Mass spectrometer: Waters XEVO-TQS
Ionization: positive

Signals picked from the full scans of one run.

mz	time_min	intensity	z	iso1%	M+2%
283.203	4.74	2.9e6	-	-	-
238.957	4.74	2.8e6	-	-	-
338.141	4.74	2.7e6	-	-	-
222.628	4.74	2.1e6	-	-	-
69.384	4.74	1.8e6	-	-	-
224.357	4.78	3.1e6	-	-	-
337.884	4.78	2.2e6	-	-	-
194.965	4.81	4.5e6	-	-	-
235.051	4.81	2.2e6	-	-	-
178.572	4.84	4.3e6	-	-	-
171.464	4.84	3.7e6	-	-	-
179.981	4.84	3.3e6	-	-	-
176.715	4.84	3.2e6	-	-	-
178.828	4.84	2.8e6	-	-	-
267.131	4.84	2.7e6	-	-	-
179.660	4.84	2.4e6	-	-	-
280.578	4.88	3.8e6	-	-	-
180.237	4.88	3.1e6	-	-	-
281.218	4.88	2.5e6	-	-	-
238.829	4.88	2.5e6	-	-	-
177.996	4.91	1.1e7	-	-	-
179.596	4.91	3.2e6	-	-	-
150.395	4.91	2.4e6	-	-	-
238.637	4.91	2.0e6	-	-	-
216.609	4.91	1.9e6	-	-	-
178.060	4.95	9.9e6	-	-	-
128.494	4.95	3.5e6	-	-	-
179.340	4.95	2.7e6	-	-	-
56.191	4.95	2.6e6	-	-	-
236.011	4.98	1.1e7	-	-	-
239.405	4.98	3.5e6	-	-	-
178.892	4.98	3.0e6	-	-	-
179.084	4.98	2.9e6	-	-	-
182.158	5.01	6.6e6	-	-	-
128.750	5.01	5.4e6	-	-	-
180.045	5.01	3.6e6	-	-	-
114.341	5.01	3.6e6	-	-	-
236.844	5.01	3.3e6	-	-	-
216.737	5.01	3.0e6	-	-	-
100.893	5.01	3.0e6	-	-	-
280.770	5.01	2.7e6	-	-	-
194.773	5.01	2.7e6	-	-	-
236.780	5.01	2.6e6	-	-	-
178.636	5.01	2.3e6	-	-	-
359.462	5.01	2.2e6	-	-	-
279.553	5.05	1.3e7	-	-	-
279.617	5.05	9.4e6	-	-	-
464.273	5.05	6.2e6	-	-	-
464.465	5.05	4.8e6	-	-	-
464.529	5.05	4.6e6	-	-	-
128.558	5.05	4.3e6	-	-	-
180.173	5.05	3.7e6	-	-	-
336.796	5.05	3.2e6	-	-	-
216.801	5.05	3.1e6	-	-	-
228.007	5.05	2.6e6	-	-	-
179.725	5.05	2.5e6	-	-	-
464.080	5.08	6.6e6	-	-	-
182.350	5.08	5.9e6	-	-	-
464.337	5.08	5.2e6	-	-	-
464.401	5.08	5.0e6	-	-	-
463.888	5.08	3.9e6	-	-	-
180.109	5.08	3.8e6	-	-	-
117.736	5.08	3.4e6	-	-	-
117.800	5.08	3.2e6	-	-	-
337.244	5.08	2.7e6	-	-	-
199.063	5.08	2.3e6	-	-	-
236.203	5.11	9.2e6	-	-	-
170.951	5.11	5.3e6	-	-	-
236.587	5.11	4.3e6	-	-	-
179.789	5.11	3.6e6	-	-	-
237.164	5.11	3.4e6	-	-	-
179.853	5.11	3.3e6	-	-	-
295.369	5.11	3.1e6	-	-	-
237.100	5.11	3.1e6	-	-	-
294.921	5.11	3.1e6	-	-	-
161.218	5.11	2.9e6	-	-	-
171.336	5.15	4.3e6	-	-	-
87.572	5.15	3.6e6	-	-	-
250.867	5.15	3.2e6	-	-	-
359.398	5.15	2.9e6	-	-	-
553.457	5.18	1.2e7	-	-	-
235.755	5.18	1.1e7	-	-	-
553.777	5.18	5.2e6	-	-	-
146.425	5.18	4.1e6	-	-	-
100.957	5.18	3.2e6	-	-	-
195.285	5.18	2.9e6	-	-	-
219.298	5.18	2.3e6	-	-	-
552.176	5.22	2.2e7	-	-	-
552.304	5.22	2.1e7	-	-	-
552.112	5.22	2.1e7	-	-	-
552.048	5.22	2.0e7	-	-	-
552.368	5.22	2.0e7	-	-	-
551.984	5.22	2.0e7	-	-	-
552.432	5.22	1.9e7	-	-	-
552.240	5.22	1.9e7	-	-	-
552.496	5.22	1.9e7	-	-	-
551.856	5.22	1.7e7	-	-	-
235.883	5.22	1.6e7	-	-	-
551.920	5.22	1.5e7	-	-	-
236.139	5.22	1.5e7	-	-	-
236.331	5.22	1.5e7	-	-	-
552.624	5.22	1.4e7	-	-	-
552.880	5.22	1.3e7	-	-	-
236.267	5.22	1.3e7	-	-	-
236.075	5.22	1.2e7	-	-	-
552.688	5.22	1.2e7	-	-	-
235.947	5.22	1.2e7	-	-	-
236.395	5.22	1.1e7	-	-	-
553.329	5.22	1.1e7	-	-	-
553.393	5.22	1.1e7	-	-	-
235.691	5.22	1.0e7	-	-	-
279.937	5.22	9.6e6	-	-	-
553.265	5.22	9.3e6	-	-	-
552.945	5.22	8.8e6	-	-	-
552.752	5.22	8.8e6	-	-	-
552.816	5.22	8.7e6	-	-	-
236.459	5.22	8.0e6	-	-	-
553.201	5.22	7.6e6	-	-	-
235.627	5.22	7.3e6	-	-	-
553.585	5.22	7.2e6	-	-	-
236.523	5.22	6.4e6	-	-	-
221.732	5.22	4.9e6	-	-	-
217.057	5.22	3.9e6	-	-	-
295.241	5.22	3.8e6	-	-	-
150.331	5.22	3.8e6	-	-	-
219.106	5.22	3.2e6	-	-	-
134.130	5.22	3.1e6	-	-	-
236.716	5.22	2.8e6	-	-	-
252.083	5.22	2.4e6	-	-	-
235.819	5.25	1.1e7	-	-	-
178.252	5.25	1.1e7	-	-	-
128.814	5.25	4.3e6	-	-	-
280.514	5.25	3.8e6	-	-	-
101.213	5.25	3.6e6	-	-	-
239.213	5.25	3.3e6	-	-	-
236.908	5.25	3.3e6	-	-	-
235.563	5.25	3.2e6	-	-	-
194.261	5.28	7.1e6	-	-	-
68.487	5.28	4.1e6	-	-	-
239.277	5.28	4.0e6	-	-	-
101.277	5.28	3.7e6	-	-	-
128.622	5.28	3.6e6	-	-	-
129.199	5.28	3.4e6	-	-	-
250.739	5.28	2.4e6	-	-	-
193.876	5.32	7.6e6	-	-	-
193.941	5.32	6.2e6	-	-	-
193.812	5.32	6.0e6	-	-	-
68.551	5.32	5.8e6	-	-	-
222.308	5.32	5.0e6	-	-	-
684.187	5.35	4.1e7	-	-	-
684.571	5.35	3.2e7	-	-	-
293.384	5.35	1.1e7	-	-	-
194.133	5.35	6.6e6	-	-	-
69.256	5.35	5.9e6	-	-	-
195.029	5.35	3.5e6	-	-	-
178.316	5.39	9.4e6	-	-	-
178.380	5.39	9.1e6	-	-	-
194.005	5.39	6.7e6	-	-	-
194.197	5.39	6.2e6	-	-	-
194.325	5.39	5.4e6	-	-	-
194.389	5.39	5.4e6	-	-	-
253.236	5.39	5.2e6	-	-	-
253.300	5.39	4.6e6	-	-	-
293.640	5.39	4.3e6	-	-	-
195.157	5.39	4.2e6	-	-	-
252.980	5.39	4.0e6	-	-	-
217.313	5.39	3.8e6	-	-	-
293.000	5.42	1.1e7	-	-	-
193.748	5.42	5.2e6	-	-	-
129.071	5.42	4.9e6	-	-	-
252.852	5.42	4.4e6	-	-	-
148.859	5.45	2.3e7	-	-	-
148.987	5.45	2.2e7	-	-	-
149.179	5.45	2.0e7	-	-	-
149.115	5.45	2.0e7	-	-	-
148.730	5.45	2.0e7	-	-	-
148.794	5.45	1.8e7	-	-	-
148.923	5.45	1.8e7	-	-	-
148.666	5.45	1.8e7	-	-	-
148.602	5.45	1.8e7	-	-	-
149.243	5.45	1.7e7	-	-	-
149.051	5.45	1.7e7	-	-	-
293.256	5.45	1.4e7	-	-	-
148.538	5.45	1.4e7	-	-	-
148.474	5.45	1.3e7	-	-	-
158.080	5.45	1.1e7	-	-	-
292.744	5.45	9.8e6	-	-	-
158.208	5.45	9.6e6	-	-	-
293.448	5.45	9.3e6	-	-	-
149.371	5.45	8.8e6	-	-	-
158.144	5.45	8.1e6	-	-	-
158.272	5.45	7.2e6	-	-	-
157.760	5.45	6.9e6	-	-	-
158.016	5.45	6.8e6	-	-	-
150.075	5.45	5.2e6	-	-	-
149.947	5.45	4.9e6	-	-	-
149.627	5.45	4.5e6	-	-	-
149.307	5.49	1.5e7	-	-	-
293.064	5.49	1.4e7	-	-	-
293.192	5.49	1.4e7	-	-	-
292.872	5.49	1.3e7	-	-	-
292.936	5.49	1.3e7	-	-	-
293.128	5.49	1.3e7	-	-	-
293.320	5.49	1.1e7	-	-	-
292.680	5.49	1.0e7	-	-	-
292.808	5.49	9.4e6	-	-	-
293.512	5.49	7.9e6	-	-	-
292.615	5.49	7.2e6	-	-	-
222.116	5.49	5.3e6	-	-	-
150.139	5.49	5.1e6	-	-	-
150.331	5.49	4.7e6	-	-	-
69.320	5.49	4.5e6	-	-	-
128.558	5.49	4.5e6	-	-	-
150.203	5.49	4.3e6	-	-	-
178.764	5.49	3.0e6	-	-	-
73.867	5.52	9.3e6	-	-	-
74.123	5.52	8.0e6	-	-	-
157.696	5.52	5.6e6	-	-	-
100.445	5.52	5.0e6	-	-	-
150.267	5.52	4.6e6	-	-	-
272.126	5.56	1.2e7	-	-	-
178.124	5.56	1.1e7	-	-	-
272.190	5.56	1.1e7	-	-	-
272.318	5.56	1.1e7	-	-	-
280.193	5.56	8.8e6	-	-	-
221.860	5.56	5.6e6	-	-	-
228.263	5.59	4.8e7	-	-	-
228.327	5.59	4.6e7	-	-	-
228.135	5.59	4.5e7	-	-	-
228.071	5.59	4.4e7	-	-	-
228.199	5.59	4.4e7	-	-	-
228.391	5.59	4.3e7	-	-	-
228.007	5.59	4.1e7	-	-	-
227.943	5.59	4.1e7	-	-	-
227.879	5.59	4.0e7	-	-	-
227.815	5.59	3.9e7	-	-	-
228.455	5.59	3.6e7	-	-	-
227.751	5.59	3.0e7	-	-	-
228.519	5.59	2.7e7	-	-	-
227.687	5.59	2.6e7	-	-	-
250.098	5.59	2.4e7	-	-	-
249.906	5.59	2.1e7	-	-	-
249.970	5.59	2.0e7	-	-	-
250.162	5.59	2.0e7	-	-	-
249.778	5.59	1.9e7	-	-	-
249.842	5.59	1.9e7	-	-	-
250.227	5.59	1.9e7	-	-	-
250.291	5.59	1.8e7	-	-	-
250.034	5.59	1.8e7	-	-	-
250.419	5.59	1.7e7	-	-	-
250.355	5.59	1.7e7	-	-	-
227.623	5.59	1.6e7	-	-	-
249.714	5.59	1.6e7	-	-	-
249.650	5.59	1.5e7	-	-	-
175.050	5.59	1.1e7	-	-	-
271.933	5.59	1.1e7	-	-	-
250.483	5.59	1.0e7	-	-	-
177.803	5.59	9.9e6	-	-	-
229.096	5.59	8.9e6	-	-	-
250.547	5.59	8.1e6	-	-	-
229.224	5.59	7.2e6	-	-	-
193.684	5.59	5.6e6	-	-	-
182.478	5.59	4.7e6	-	-	-
193.620	5.59	4.5e6	-	-	-
194.453	5.59	4.1e6	-	-	-
100.060	5.62	1.5e7	-	-	-
73.803	5.62	7.7e6	-	-	-
129.007	5.62	5.5e6	-	-	-
251.187	5.62	5.0e6	-	-	-
178.188	5.66	1.1e7	-	-	-
177.931	5.66	1.1e7	-	-	-
233.898	5.66	1.0e7	-	-	-
234.218	5.66	8.4e6	-	-	-
234.026	5.66	8.0e6	-	-	-
234.090	5.66	7.9e6	-	-	-
234.282	5.66	7.9e6	-	-	-
233.706	5.66	7.8e6	-	-	-
233.834	5.66	7.8e6	-	-	-
234.410	5.66	7.2e6	-	-	-
129.135	5.66	5.1e6	-	-	-
128.942	5.66	5.0e6	-	-	-
171.464	5.66	3.8e6	-	-	-
166.021	5.66	2.8e6	-	-	-
218.978	5.69	1.9e7	-	-	-
218.914	5.69	1.7e7	-	-	-
219.170	5.69	1.7e7	-	-	-
219.426	5.69	1.6e7	-	-	-
219.490	5.69	1.5e7	-	-	-
218.786	5.69	1.3e7	-	-	-
100.316	5.69	1.2e7	-	-	-
99.740	5.69	1.2e7	-	-	-
234.154	5.69	8.7e6	-	-	-
221.796	5.69	5.8e6	-	-	-
264.826	5.69	4.9e6	-	-	-
217.057	5.69	4.6e6	-	-	-
221.732	5.69	4.5e6	-	-	-
170.951	5.69	4.3e6	-	-	-
68.487	5.69	3.2e6	-	-	-
219.298	5.73	1.7e7	-	-	-
219.106	5.73	1.7e7	-	-	-
219.234	5.73	1.6e7	-	-	-
219.042	5.73	1.6e7	-	-	-
219.362	5.73	1.5e7	-	-	-
218.850	5.73	1.4e7	-	-	-
99.548	5.73	1.0e7	-	-	-
218.722	5.73	1.0e7	-	-	-
100.380	5.73	9.0e6	-	-	-
194.069	5.73	5.9e6	-	-	-
171.272	5.73	5.5e6	-	-	-
171.144	5.73	4.5e6	-	-	-
128.686	5.73	4.4e6	-	-	-
129.199	5.73	4.3e6	-	-	-
149.883	5.73	3.8e6	-	-	-
100.252	5.76	1.5e7	-	-	-
99.868	5.76	1.4e7	-	-	-
178.444	5.76	7.2e6	-	-	-
144.376	5.76	5.6e6	-	-	-
128.878	5.76	4.9e6	-	-	-
171.016	5.76	4.6e6	-	-	-
234.923	5.76	4.4e6	-	-	-
227.495	5.76	3.8e6	-	-	-
160.962	5.76	3.3e6	-	-	-
99.932	5.79	1.4e7	-	-	-
99.612	5.79	1.1e7	-	-	-
114.085	5.79	4.1e6	-	-	-
329.305	5.83	2.3e7	-	-	-
329.177	5.83	1.8e7	-	-	-
144.568	5.83	1.8e7	-	-	-
343.135	5.83	1.7e7	-	-	-
343.263	5.83	1.5e7	-	-	-
170.823	5.83	5.6e6	-	-	-
216.801	5.83	4.3e6	-	-	-
221.668	5.83	3.9e6	-	-	-
161.090	5.83	3.8e6	-	-	-
161.154	5.83	3.3e6	-	-	-
329.241	5.86	1.8e7	-	-	-
329.048	5.86	1.6e7	-	-	-
328.984	5.86	1.5e7	-	-	-
328.920	5.86	1.3e7	-	-	-
329.497	5.86	1.1e7	-	-	-
279.681	5.86	1.0e7	-	-	-
146.937	5.86	8.8e6	-	-	-
177.675	5.86	8.7e6	-	-	-
73.931	5.86	8.7e6	-	-	-
146.489	5.86	6.6e6	-	-	-
170.887	5.86	4.3e6	-	-	-
226.662	5.86	3.9e6	-	-	-
173.129	5.86	3.9e6	-	-	-
114.213	5.86	3.5e6	-	-	-
195.285	5.86	2.9e6	-	-	-
144.440	5.90	1.1e7	-	-	-
74.251	5.90	8.4e6	-	-	-
279.745	5.90	7.9e6	-	-	-
238.893	5.90	4.5e6	-	-	-
280.514	5.90	4.5e6	-	-	-
217.377	5.90	4.0e6	-	-	-
145.080	5.93	1.7e7	-	-	-
144.504	5.93	1.5e7	-	-	-
99.676	5.93	1.1e7	-	-	-
280.258	5.93	9.1e6	-	-	-
146.809	5.93	8.5e6	-	-	-
68.616	5.93	6.6e6	-	-	-
216.929	5.93	6.1e6	-	-	-
217.121	5.93	5.9e6	-	-	-
297.034	5.93	5.7e6	-	-	-
296.970	5.93	5.6e6	-	-	-
216.993	5.93	5.6e6	-	-	-
113.893	5.93	5.0e6	-	-	-
363.304	5.93	4.2e6	-	-	-
217.441	5.93	3.8e6	-	-	-
252.788	5.93	3.6e6	-	-	-
144.696	5.96	2.1e7	-	-	-
144.952	5.96	1.9e7	-	-	-
145.144	5.96	1.9e7	-	-	-
144.632	5.96	1.8e7	-	-	-
145.208	5.96	1.5e7	-	-	-
146.873	5.96	1.0e7	-	-	-
177.739	5.96	9.1e6	-	-	-
321.301	5.96	8.8e6	-	-	-
146.553	5.96	7.0e6	-	-	-
73.611	5.96	6.0e6	-	-	-
147.322	5.96	5.8e6	-	-	-
181.774	5.96	5.3e6	-	-	-
282.947	5.96	3.3e6	-	-	-
213.983	6.00	3.6e7	-	-	-
214.048	6.00	3.3e7	-	-	-
214.240	6.00	3.2e7	-	-	-
214.112	6.00	3.2e7	-	-	-
213.919	6.00	3.1e7	-	-	-
144.824	6.00	2.1e7	-	-	-
145.016	6.00	2.0e7	-	-	-
144.888	6.00	1.8e7	-	-	-
144.760	6.00	1.7e7	-	-	-
145.272	6.00	1.2e7	-	-	-
321.045	6.00	1.1e7	-	-	-
146.681	6.00	1.1e7	-	-	-
177.867	6.00	9.9e6	-	-	-
321.237	6.00	9.7e6	-	-	-
321.365	6.00	9.5e6	-	-	-
320.981	6.00	9.4e6	-	-	-
